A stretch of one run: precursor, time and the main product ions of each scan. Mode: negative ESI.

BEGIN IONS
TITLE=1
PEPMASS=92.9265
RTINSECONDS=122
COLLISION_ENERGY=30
92.9266 100
71.4709 26
64.7756 9
END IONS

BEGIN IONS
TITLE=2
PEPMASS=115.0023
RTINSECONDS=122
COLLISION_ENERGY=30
71.0124 100
72.0439 24
115.0015 22
76.9393 17
55.0446 16
END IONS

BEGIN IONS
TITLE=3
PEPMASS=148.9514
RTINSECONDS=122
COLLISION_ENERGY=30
148.9513 100
79.9557 7
72.9390 1
69.9621 1
END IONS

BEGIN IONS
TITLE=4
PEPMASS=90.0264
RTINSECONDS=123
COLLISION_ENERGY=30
90.0267 100
71.0123 36
87.0075 18
72.9916 15
END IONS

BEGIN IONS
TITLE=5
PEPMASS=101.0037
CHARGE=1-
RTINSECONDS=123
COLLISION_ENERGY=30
101.0037 100
71.2735 29
57.0333 12
END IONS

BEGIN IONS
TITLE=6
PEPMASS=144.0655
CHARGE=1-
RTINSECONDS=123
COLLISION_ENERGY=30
102.0545 100
87.0244 92
101.0036 81
100.0752 57
104.8690 39
END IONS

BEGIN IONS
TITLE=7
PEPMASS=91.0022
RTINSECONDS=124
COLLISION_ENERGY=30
51.0019 100
63.0106 96
76.0817 85
END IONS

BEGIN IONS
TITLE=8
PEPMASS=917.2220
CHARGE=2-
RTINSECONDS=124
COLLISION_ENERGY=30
306.0786 100
611.1529 39
272.0875 35
304.0620 13
254.0775 12
338.0508 10
143.0453 9
307.0817 9
128.0336 7
612.1432 7
160.0062 6
288.0654 5
210.0875 5
273.0906 3
179.0450 3
613.1505 2
593.1331 2
146.0443 2
308.0743 2
153.0660 1
482.1098 1
177.0329 1
197.0557 1
END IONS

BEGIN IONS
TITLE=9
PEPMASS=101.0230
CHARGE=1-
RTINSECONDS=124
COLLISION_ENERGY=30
70.3691 100
64.8103 60
58.7382 49
END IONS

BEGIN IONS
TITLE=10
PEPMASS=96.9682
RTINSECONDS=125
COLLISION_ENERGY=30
78.9574 100
79.9557 3
END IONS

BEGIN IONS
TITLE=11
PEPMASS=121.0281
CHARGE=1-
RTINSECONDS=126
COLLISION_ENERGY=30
121.0280 100
69.9183 19
97.7227 9
76.6024 5
83.5673 4
56.5212 4
END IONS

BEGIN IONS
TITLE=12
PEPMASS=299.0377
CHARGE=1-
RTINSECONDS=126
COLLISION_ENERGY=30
221.0606 100
150.0225 43
299.0401 27
96.9682 27
178.0538 19
265.0496 18
180.0649 11
80.9640 6
78.9574 6
253.9892 4
222.0620 3
255.0484 3
120.0116 2
105.1139 2
276.9272 2
124.0069 2
218.9900 2
242.7652 2
72.9355 2
END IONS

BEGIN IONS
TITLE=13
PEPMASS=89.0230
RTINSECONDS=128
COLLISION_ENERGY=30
89.0233 100
71.0123 4
87.0075 3
58.9635 1
END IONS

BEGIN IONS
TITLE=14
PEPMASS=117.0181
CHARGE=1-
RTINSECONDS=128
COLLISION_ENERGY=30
73.0284 100
117.0186 26
99.0070 12
74.0312 3
END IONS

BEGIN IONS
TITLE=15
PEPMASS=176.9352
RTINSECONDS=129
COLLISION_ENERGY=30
78.9574 100
176.9346 58
101.0036 50
158.9247 39
146.0258 14
175.0041 10
117.0186 10
133.0307 8
100.0079 8
131.0148 4
113.0008 3
174.0091 2
92.9939 2
70.9119 2
END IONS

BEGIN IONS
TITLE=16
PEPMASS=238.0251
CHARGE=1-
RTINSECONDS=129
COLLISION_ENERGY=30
180.0652 100
238.0245 13
181.0685 6
202.0471 5
166.0483 4
163.0393 3
117.0174 3
194.0419 1
93.0330 1
119.0485 1
END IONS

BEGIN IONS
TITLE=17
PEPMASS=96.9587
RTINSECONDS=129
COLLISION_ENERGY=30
78.9574 100
96.9584 54
79.9557 2
END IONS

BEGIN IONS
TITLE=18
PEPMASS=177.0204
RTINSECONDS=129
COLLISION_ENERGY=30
78.9575 100
101.0037 44
158.9249 39
117.0186 12
146.0259 12
133.0295 9
175.0042 8
100.0079 6
131.0137 3
113.0008 2
132.0338 2
92.9947 1
174.0091 1
75.0075 1
118.0215 1
73.0283 1
END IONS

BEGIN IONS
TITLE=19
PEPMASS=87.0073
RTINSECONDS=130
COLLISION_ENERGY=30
87.0075 100
70.5031 35
78.6072 14
65.0017 12
END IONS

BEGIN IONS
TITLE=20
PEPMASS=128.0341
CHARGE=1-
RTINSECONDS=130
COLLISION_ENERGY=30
128.0344 100
69.8890 27
97.7162 7
98.4895 4
55.3210 4
90.8893 4
53.4913 4
87.4231 4
END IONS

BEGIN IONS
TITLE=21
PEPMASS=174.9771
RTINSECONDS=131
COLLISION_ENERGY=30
117.0187 100
101.0036 22
146.9595 22
146.0260 18
100.0078 11
73.0279 10
145.0286 8
130.9428 7
118.0215 4
75.0075 4
157.0134 3
132.0338 2
99.0079 2
118.9648 2
87.0429 1
END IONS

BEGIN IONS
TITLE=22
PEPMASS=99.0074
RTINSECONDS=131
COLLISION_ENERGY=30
55.0175 100
80.9619 82
71.0129 45
END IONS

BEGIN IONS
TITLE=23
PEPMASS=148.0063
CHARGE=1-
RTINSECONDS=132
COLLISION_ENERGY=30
70.0117 100
97.7217 26
121.3394 19
71.5707 19
53.7665 18
83.7793 18
58.1740 15
END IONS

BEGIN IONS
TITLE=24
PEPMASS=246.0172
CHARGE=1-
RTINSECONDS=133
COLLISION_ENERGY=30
96.9683 100
78.9574 38
129.1017 12
201.1238 9
115.0023 4
130.0857 4
88.0389 3
71.0123 2
183.0396 2
148.0399 2
228.0073 1
188.0542 1
227.1055 1
202.1289 1
169.0617 1
129.8664 1
END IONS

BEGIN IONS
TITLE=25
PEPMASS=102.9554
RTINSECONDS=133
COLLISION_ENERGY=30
57.0333 100
72.0074 97
58.7511 89
92.3659 87
62.1778 82
END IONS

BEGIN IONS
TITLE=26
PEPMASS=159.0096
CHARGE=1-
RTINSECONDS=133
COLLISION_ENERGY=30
159.0103 100
101.0036 17
100.0079 5
130.9825 3
61.9871 2
115.0191 1
130.1335 1
END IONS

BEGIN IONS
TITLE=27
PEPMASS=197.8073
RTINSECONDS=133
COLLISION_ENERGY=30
197.8082 100
162.8380 75
160.8403 25
78.9574 2
161.8414 1
152.9044 1
163.8379 1
139.0009 1
170.9412 1
142.9456 1
END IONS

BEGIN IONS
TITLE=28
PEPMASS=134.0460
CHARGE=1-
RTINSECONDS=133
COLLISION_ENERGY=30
134.0466 100
75.0075 20
107.0350 14
68.0134 7
82.0958 7
END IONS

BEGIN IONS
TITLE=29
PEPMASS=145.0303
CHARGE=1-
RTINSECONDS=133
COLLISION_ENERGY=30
145.0302 100
87.0244 21
101.0046 10
63.9082 8
END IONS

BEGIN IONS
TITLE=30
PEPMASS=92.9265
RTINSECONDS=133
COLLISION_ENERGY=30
92.9266 100
61.0444 10
END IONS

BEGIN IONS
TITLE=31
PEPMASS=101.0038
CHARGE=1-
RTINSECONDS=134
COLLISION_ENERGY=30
101.0037 100
71.3752 15
73.0283 8
54.5517 8
53.0608 7
END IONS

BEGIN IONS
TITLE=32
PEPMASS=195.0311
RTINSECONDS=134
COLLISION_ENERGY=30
160.8404 100
96.9683 3
130.9912 2
128.0343 2
158.8449 2
89.0034 1
END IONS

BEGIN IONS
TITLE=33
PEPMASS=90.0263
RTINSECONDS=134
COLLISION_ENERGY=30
90.0259 100
87.0075 37
71.0123 34
72.9916 27
END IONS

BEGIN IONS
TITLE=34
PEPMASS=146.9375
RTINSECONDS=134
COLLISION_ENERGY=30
87.0075 100
102.9482 62
85.0281 60
89.0233 49
110.0782 42
133.1008 41
END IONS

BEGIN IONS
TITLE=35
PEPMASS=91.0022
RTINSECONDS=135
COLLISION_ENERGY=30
71.6655 100
84.6605 51
84.4753 51
81.7582 50
END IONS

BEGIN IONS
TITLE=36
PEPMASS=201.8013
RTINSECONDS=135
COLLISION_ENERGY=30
201.8022 100
164.8350 71
166.8321 23
156.8474 4
159.8600 3
127.8684 3
57.9357 2
67.8938 2
END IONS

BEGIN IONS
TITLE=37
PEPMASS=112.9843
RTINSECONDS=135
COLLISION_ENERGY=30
68.9944 100
112.9849 5
72.3062 2
110.5298 1
58.7195 1
104.4709 1
END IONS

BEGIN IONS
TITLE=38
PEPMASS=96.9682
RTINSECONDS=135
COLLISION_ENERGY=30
78.9574 100
79.9562 2
END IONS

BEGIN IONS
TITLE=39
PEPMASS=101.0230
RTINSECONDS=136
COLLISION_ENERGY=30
71.9188 100
82.1657 61
93.5312 57
54.2780 52
END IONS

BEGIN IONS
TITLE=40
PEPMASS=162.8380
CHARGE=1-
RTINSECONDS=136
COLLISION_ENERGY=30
162.8380 100
87.0052 8
118.9919 7
157.8622 5
86.0085 5
101.0036 5
118.0179 5
125.8719 3
133.0295 3
160.8423 3
154.2003 2
END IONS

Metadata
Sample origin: Homo sapiens
Acquired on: Agilent 6545 QTOF
Sample: genotype: KDM2B knockdown (shKDM2B); strain: MDA-MB-231; extract: 80% methanol; material: breast cancer cells; chromatography: Reversed phase; Agilent InfityLab Poroshell 120 SB-C18 (100 x 2.1mm, 2.7um)
Project: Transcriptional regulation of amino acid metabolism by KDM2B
